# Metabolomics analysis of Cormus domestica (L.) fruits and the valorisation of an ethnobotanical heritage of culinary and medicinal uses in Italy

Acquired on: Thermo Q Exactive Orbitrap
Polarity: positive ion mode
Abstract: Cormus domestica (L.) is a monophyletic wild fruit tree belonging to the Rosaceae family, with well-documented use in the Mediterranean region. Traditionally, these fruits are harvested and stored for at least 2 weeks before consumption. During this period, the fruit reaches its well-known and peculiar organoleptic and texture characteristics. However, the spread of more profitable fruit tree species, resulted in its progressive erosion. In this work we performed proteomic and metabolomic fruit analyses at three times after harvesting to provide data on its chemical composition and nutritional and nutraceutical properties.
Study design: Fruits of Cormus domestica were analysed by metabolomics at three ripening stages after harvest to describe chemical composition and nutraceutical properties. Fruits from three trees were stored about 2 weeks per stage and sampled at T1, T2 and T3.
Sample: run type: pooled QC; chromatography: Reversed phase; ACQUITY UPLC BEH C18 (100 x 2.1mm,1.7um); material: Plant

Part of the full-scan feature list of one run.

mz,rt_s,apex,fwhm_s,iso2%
234.1697,234,1.2e6,3,-
235.0938,234,4.9e6,3,-
258.1698,234,4.0e6,3,-
143.0337,235,1.9e6,2,-
149.0231,235,1.3e6,5,-
257.0992,235,1.0e6,3,-
250.1799,235,5.4e6,3,-
290.1960,235,4.4e6,3,9
160.0730,235,1.1e6,3,-
227.1276,236,4.1e6,3,-
253.1043,236,1.4e6,4,-
295.1150,236,1.6e6,3,-
288.1803,236,1.2e6,9,-
304.2117,237,1.3e6,4,-
143.0337,237,1.8e6,2,-
281.1470,237,1.7e6,3,-
318.1909,237,1.4e6,3,-
439.0544,237,1.4e6,4,-
290.1596,237,1.3e6,3,-
125.0596,237,1.8e6,4,-
201.1595,237,1.1e6,3,-
367.1360,238,1.0e7,3,-
195.0651,238,8.8e6,3,-
196.0942,238,6.6e6,3,-
164.0420,238,6.3e6,3,-
353.0864,238,3.3e6,3,-
362.1805,238,2.7e6,3,-
387.1621,238,2.7e6,3,-
181.0494,238,2.0e6,4,-
135.0438,238,2.0e6,4,-
174.1123,238,2.0e6,3,-
156.1017,238,1.9e6,3,-
375.0683,238,1.9e6,4,-
731.1788,238,1.4e6,2,-
333.1153,238,1.3e6,3,-
234.1333,239,1.0e6,3,-
344.1338,239,9.3e6,3,-
239.0887,239,2.1e6,3,-
365.0631,239,1.2e6,3,-
147.0438,239,2.5e6,3,-
158.9629,239,2.0e6,189,-
323.1099,239,1.8e6,3,-
369.1153,240,4.1e6,3,-
347.1334,240,2.9e6,3,-
179.0701,240,2.8e6,4,-
165.0545,240,2.7e6,3,-
305.1569,240,5.2e6,3,-
300.2015,240,2.9e6,3,-
319.1361,240,2.2e6,4,-
124.0756,240,2.0e6,3,-
283.1750,240,1.9e6,3,-
143.0337,240,1.7e6,1,-
281.0994,240,1.7e6,4,-
328.2327,240,1.2e6,3,-
496.1212,240,1.1e6,3,-
248.5597,241,1.2e6,3,-
314.1807,241,1.0e6,4,-
267.1202,241,9.2e6,3,-
290.1961,241,6.3e6,3,-
262.1647,241,2.5e6,8,-
245.1382,241,2.1e6,3,-
143.0337,242,1.7e6,2,-
163.0751,242,1.3e6,3,-
450.1967,242,6.9e6,3,4
365.1204,242,2.5e6,3,-
395.1309,243,3.8e6,3,-
193.0859,243,1.3e6,3,-
195.0987,243,1.8e6,4,-
223.0937,244,1.7e6,3,-
271.1513,244,1.2e6,3,-
199.0938,244,7.4e6,3,-
409.1101,244,4.7e6,3,-
225.0756,244,2.7e6,3,-
195.0652,244,2.2e6,3,-
207.0652,244,1.9e6,3,-
143.0337,244,1.7e6,2,-
404.1548,244,1.5e6,3,-
453.0999,244,1.3e6,3,-
329.0741,244,1.1e6,3,-
134.9963,244,4.8e6,71,-
307.0922,244,3.4e6,3,-
127.0752,244,1.5e6,11,-
131.0701,244,1.3e6,4,-
177.1119,244,1.1e6,3,-
158.0962,245,3.6e6,3,-
343.1361,245,1.6e6,3,-
214.0856,245,1.2e6,3,-
281.1358,245,2.9e6,3,-
304.2116,245,1.4e6,3,-
237.1094,245,1.1e6,4,-
229.1407,246,1.1e6,4,-
143.0337,246,1.6e6,6,-
336.2377,246,1.2e6,4,-
313.1619,247,6.0e6,4,-
324.1051,247,1.7e6,3,-
182.1148,247,1.1e6,3,-
501.1574,247,1.8e6,3,-
302.1231,247,1.1e6,3,-
329.1568,247,2.1e6,5,-
391.1571,248,2.9e6,3,-
386.2017,248,1.4e6,3,-
376.1599,248,1.3e6,3,-
291.1801,248,1.1e6,4,-
185.1144,248,4.0e6,3,-
381.1152,248,2.2e6,3,-
285.1306,248,1.1e6,4,-
297.1307,248,1.8e6,4,-
265.1044,249,2.8e6,4,-
288.1803,249,1.9e6,3,-
341.1568,249,1.9e6,3,-
260.1491,249,1.2e6,3,-
307.0786,250,4.0e6,3,-
171.0988,250,1.1e6,17,-
317.1205,250,3.2e6,3,-
312.1650,250,1.7e6,3,-
393.2468,250,1.2e6,3,-
214.1435,250,4.6e6,3,-
186.1123,250,3.0e6,3,-
289.0705,250,2.0e6,3,-
209.1144,250,1.5e6,4,-
123.0803,251,3.6e6,4,-
295.1150,251,2.2e6,3,-
262.1647,251,2.1e6,3,-
290.1960,251,5.6e6,3,-
307.0922,251,3.0e6,3,-
262.2010,251,2.6e6,3,-
329.0741,251,1.2e6,3,-
395.0944,252,1.9e6,3,-
390.1390,252,1.2e6,3,-
216.1592,252,8.4e6,3,-
185.1144,252,6.4e6,3,-
188.1279,252,6.3e6,3,-
125.0959,252,4.5e6,3,-
109.1011,252,3.3e6,4,-
281.0993,252,1.2e6,4,-
339.2751,252,2.6e6,3,-
385.2805,252,2.4e6,3,-
271.1149,252,2.2e6,4,-
225.1092,252,1.9e6,4,-
309.1305,252,1.8e6,4,-
177.0544,252,1.0e6,6,-
291.0473,253,9.9e6,3,-
195.0650,253,7.6e6,3,-
269.0653,253,1.6e6,2,-
289.0316,253,1.4e6,3,-
183.0624,253,1.4e6,3,-
181.0494,253,1.1e6,4,-
267.0496,253,1.2e6,3,-
234.1697,253,2.1e6,3,-
293.0993,254,4.5e6,3,-
288.1439,254,1.7e6,3,-
143.0337,254,1.7e6,6,-
273.1306,254,1.3e6,3,-
387.1621,254,1.0e6,4,-
313.0680,255,3.9e6,3,-
397.1465,255,2.2e6,3,-
218.1748,255,2.1e6,3,-
297.1306,255,2.0e6,3,-
139.0387,255,1.6e6,3,-
213.1122,255,1.1e6,3,-
311.0523,255,1.2e6,3,-
187.1327,255,6.5e6,3,-
134.9963,255,4.9e6,9,-
265.0228,255,1.6e6,94,-
112.9656,255,1.3e6,4,-
207.0625,255,1.3e6,3,-
288.9893,255,1.1e6,1,-
169.1221,256,3.2e6,3,-
205.1432,256,1.7e6,3,-
250.2010,256,1.2e6,3,-
318.0945,256,7.9e6,3,-
171.0987,256,6.2e6,3,-
313.1391,256,5.1e6,3,-
306.1909,256,2.9e6,3,-
278.1596,256,1.8e6,3,-
371.1672,256,1.6e6,4,-
283.1150,256,5.4e6,3,-
317.1204,256,2.5e6,3,-
312.1650,256,1.3e6,3,-
123.0439,257,4.4e6,3,-
360.1649,257,4.0e6,3,-
163.0751,257,1.8e6,3,-
165.0909,257,1.2e6,4,-
318.1909,258,2.9e6,3,-
290.1596,258,2.5e6,3,-
195.0986,258,1.3e6,5,-
344.2540,258,1.2e6,2,-
295.1150,258,6.2e6,3,-
366.2360,258,2.7e6,2,-
239.1250,258,1.5e6,3,-
297.1670,258,1.1e6,3,-
243.0649,259,1.2e6,3,-
473.1050,259,9.6e6,3,4
216.1592,259,5.5e6,3,-
271.0598,259,3.9e6,3,-
188.1279,259,3.5e6,3,-
253.1407,259,2.0e6,3,-
451.1230,259,1.8e6,3,-
153.0908,259,8.0e6,3,-
171.1015,259,6.6e6,3,-
225.1093,259,4.7e6,3,-
125.0959,259,4.4e6,3,-
155.0701,259,1.7e6,3,-
235.0937,259,1.4e6,3,-
220.1540,259,1.2e6,3,-
258.1698,259,1.1e6,3,-
127.0751,260,2.2e6,13,-
143.0336,260,1.6e6,3,-
219.0625,260,1.3e6,3,-
199.0936,260,2.3e6,3,-
297.1306,260,1.9e6,5,-
403.1570,260,1.4e6,3,-
283.1150,261,4.9e6,3,-
265.1044,261,2.6e6,4,-
309.1306,261,2.1e6,5,-
277.1521,261,2.0e6,2,-
255.1700,261,1.6e6,3,-
260.1490,261,1.5e6,4,-
288.1803,261,1.3e6,4,-
332.2064,261,1.1e6,4,-
306.1909,261,1.9e6,3,-
377.1414,261,1.2e6,6,-
271.1149,261,4.9e6,3,-
351.1410,261,1.5e6,3,-
389.1778,262,6.4e6,6,-
187.1327,262,5.7e6,3,-
344.2276,262,5.0e6,3,-
353.0840,262,2.5e6,3,-
327.2010,262,1.6e6,3,-
185.0807,262,1.6e6,3,-
169.0493,262,7.5e6,3,-
331.1020,262,5.3e6,3,-
349.1829,262,5.2e6,3,-
318.1909,262,4.1e6,3,-
290.1596,262,4.1e6,3,-
281.1357,262,3.5e6,3,-
171.0987,262,3.1e6,4,-
125.0387,262,3.1e6,218,-
135.9816,262,2.2e6,83,-
273.1328,262,1.5e6,3,-
304.2116,262,1.4e6,3,-
311.0889,262,1.1e6,3,-
363.1621,262,1.8e6,4,-
358.2067,262,1.5e6,4,-
143.0336,262,1.4e6,1,-
436.2173,263,3.8e6,3,-
137.0595,263,2.1e6,5,-
165.0909,263,2.1e6,4,-
304.1752,263,1.0e6,5,-
173.9847,263,2.0e6,152,-
377.0839,263,1.3e6,3,-
163.0387,264,2.9e6,4,-
239.0886,264,2.8e6,6,-
276.1804,264,1.9e6,4,-
234.1333,264,1.7e6,5,-
183.1014,264,4.0e6,19,-
262.1647,264,3.3e6,3,-
253.1043,264,2.9e6,6,-
290.1960,264,7.9e6,3,-
169.0857,264,6.9e6,3,-
245.1381,264,2.5e6,3,-
129.0908,264,1.6e6,6,-
322.1735,264,1.6e6,3,-
127.1116,265,2.9e6,3,-
145.1221,265,2.6e6,3,-
470.3697,265,3.4e6,2,-
492.3515,265,1.8e6,2,-
389.1778,265,7.4e6,3,-
209.1145,265,6.6e6,21,-
134.9963,265,5.2e6,19,-
354.1180,265,1.5e6,3,-
195.0986,265,1.2e6,4,-
337.0914,266,2.7e6,3,-
359.0733,266,2.5e6,3,-
355.1020,266,1.1e6,5,-
269.1357,266,9.0e6,3,-
292.2115,266,2.2e6,3,-
293.1469,266,2.0e6,4,-
131.0701,266,1.0e6,18,-
165.0884,267,1.8e6,2,-
143.0336,267,1.7e6,5,-
143.1065,267,1.6e6,3,-
147.0438,267,2.3e6,3,-
339.1071,267,1.3e6,3,-
158.0962,267,1.2e6,3,-
361.0890,267,1.1e6,3,-
325.1730,267,2.5e6,4,-
605.2198,267,1.4e6,2,-
245.1857,268,1.4e6,3,-
487.1118,268,1.3e6,3,-
271.1649,268,1.2e6,4,-
227.1250,268,5.4e6,3,-
441.1154,268,1.7e6,3,-
320.2065,268,1.3e6,3,-
373.1829,268,3.8e6,3,-
205.0832,268,2.8e6,3,-
165.0909,268,2.2e6,3,-
228.1592,268,2.2e6,3,-
143.0336,269,1.5e6,2,-
351.1047,269,5.5e6,3,-
225.1092,269,1.7e6,4,-
346.1493,270,4.4e6,3,-
403.1571,270,1.4e6,3,-
415.1934,270,1.1e6,2,-
211.0937,270,5.1e6,3,-
155.1064,270,2.3e6,7,-
341.1568,270,1.7e6,4,-
329.1568,270,3.1e6,3,-
281.0993,270,2.2e6,3,-
435.1833,270,1.6e6,3,-
389.1778,271,7.4e6,3,-
183.0624,271,1.8e6,3,-
291.1200,272,1.7e6,3,-
367.1359,272,1.5e6,3,-
371.1671,272,1.4e6,9,-
123.0438,272,1.4e6,4,-
264.1956,272,5.7e6,2,-
185.1172,272,2.4e6,12,-
143.0337,272,1.7e6,13,-
207.0989,272,7.2e6,6,-
167.1064,272,3.2e6,18,-
193.0494,272,2.8e6,3,-
337.0914,272,2.6e6,3,-
359.0733,272,1.7e6,3,-
163.0387,272,1.6e6,3,-
139.1115,273,2.5e6,9,-
233.0417,273,2.0e6,3,-
121.1010,273,1.6e6,14,-
294.1909,273,3.9e6,3,-
127.1115,273,1.5e6,3,-
228.0863,273,1.5e6,3,-
287.0888,273,1.4e6,3,-
521.2200,273,2.9e6,2,-
185.1143,273,2.0e6,2,-
189.1119,273,1.1e6,3,-
197.1172,274,1.1e6,4,-
211.1301,274,6.5e6,3,-
261.1119,274,5.2e6,3,-
319.1149,274,3.3e6,3,-
153.1272,274,5.7e6,3,-
306.1908,274,5.2e6,5,-
362.2410,274,3.5e6,3,-
278.1596,274,3.1e6,4,-
340.2591,274,2.8e6,3,-
115.0752,274,2.7e6,8,-
314.1593,274,1.3e6,3,-
385.3169,274,1.3e6,3,-
299.0889,275,1.4e6,5,-
134.9962,276,5.1e6,9,-
230.1748,276,1.3e6,7,-
257.1719,276,1.1e6,3,-
385.1464,276,1.1e6,5,-
279.1201,277,2.8e6,3,-
285.1306,277,1.3e6,4,-
345.1517,277,1.4e6,3,-
300.1801,277,1.1e6,3,-
269.1357,278,6.8e6,3,-
215.1250,278,4.9e6,9,-
295.1150,278,4.0e6,3,-
146.1537,278,4.9e6,3,-
318.1908,278,2.0e6,3,-
292.2115,278,1.7e6,3,-
407.2624,278,2.8e6,2,-
290.1595,278,2.0e6,3,-
385.2804,278,1.3e6,2,-
411.1989,278,1.3e6,2,-
425.1566,278,1.0e6,3,-
123.1166,279,7.2e6,19,-
375.1257,279,4.1e6,3,-
177.1119,279,2.6e6,3,-
225.1482,279,2.4e6,3,-
135.1166,279,1.8e6,4,-
435.1832,279,1.3e6,3,-
335.1333,279,1.1e6,3,-
187.1326,279,8.9e6,3,11
169.1221,279,4.7e6,11,-
159.1013,279,4.0e6,3,-
151.1115,279,2.8e6,18,-
370.1703,279,2.6e6,3,-
250.2010,279,2.4e6,3,-
352.2326,279,2.0e6,3,-
149.0959,279,1.8e6,4,-
161.1322,279,1.1e6,3,-
329.1567,279,4.5e6,3,-
183.0652,279,2.2e6,3,-
163.1115,279,1.4e6,3,-
387.2009,279,5.1e6,3,-
388.2536,280,5.4e6,3,-
469.1675,280,2.6e6,3,-
464.2122,280,1.7e6,3,-
541.2250,280,1.6e6,3,-
393.2090,280,6.2e6,2,-
306.1908,280,4.9e6,3,-
126.9813,280,4.0e6,2,-
128.9795,280,1.8e6,2,-
287.0889,280,1.6e6,3,-
371.2272,280,1.3e6,3,-
288.9893,280,1.0e6,1,-
283.1150,280,8.0e6,3,-
294.1909,280,5.5e6,3,-
